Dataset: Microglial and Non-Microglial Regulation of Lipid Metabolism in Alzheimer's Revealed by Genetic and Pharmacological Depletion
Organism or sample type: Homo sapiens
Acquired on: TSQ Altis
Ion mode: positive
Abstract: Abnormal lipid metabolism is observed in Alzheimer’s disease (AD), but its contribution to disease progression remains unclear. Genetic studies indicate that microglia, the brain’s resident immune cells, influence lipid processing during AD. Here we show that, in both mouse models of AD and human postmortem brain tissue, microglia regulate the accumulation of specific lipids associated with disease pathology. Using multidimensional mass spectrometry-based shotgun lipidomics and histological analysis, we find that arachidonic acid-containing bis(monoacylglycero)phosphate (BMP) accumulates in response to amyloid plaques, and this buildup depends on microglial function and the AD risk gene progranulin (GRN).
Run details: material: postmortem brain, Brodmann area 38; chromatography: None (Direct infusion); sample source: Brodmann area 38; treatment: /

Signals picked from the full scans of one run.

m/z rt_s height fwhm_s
639.5 2 1.9e5 3
613.1 4 3.1e5 5
595.8 4 6.5e4 5
579.6 5 1.4e5 4
507.5 5 1.0e5 5
798.0 5 3.8e4 9
497.7 6 2.3e5 5
617.7 7 1.8e5 6
603.8 7 1.1e5 7
687.9 7 5.4e4 5
749.8 7 5.1e4 4
593.6 7 9.6e4 5
794.9 7 8.4e4 4
685.6 7 7.6e4 7
666.6 8 1.3e5 5
667.8 8 1.3e5 7
685.0 8 1.1e5 4
703.9 8 8.7e4 9
663.5 9 1.1e5 4
714.8 9 1.0e5 4
705.7 9 6.6e4 7
798.9 9 4.1e4 6
513.0 10 2.6e5 10
493.8 10 1.5e5 10
507.2 10 1.2e5 8
481.8 10 9.2e4 7
591.9 11 7.4e5 5
670.8 11 9.1e4 6
753.6 11 8.5e4 10
715.1 11 5.7e4 6
540.1 12 3.2e5 8
588.1 12 1.2e5 5
656.0 12 1.1e5 8
554.0 12 1.0e5 7
700.9 12 9.9e4 5
714.1 12 6.0e4 8
584.6 13 1.9e6 4
638.2 13 1.6e5 8
755.6 13 8.7e4 7
845.7 13 7.8e4 5
528.5 13 2.5e5 11
643.9 15 7.4e4 4
769.6 15 4.1e4 4
747.8 16 7.5e4 4
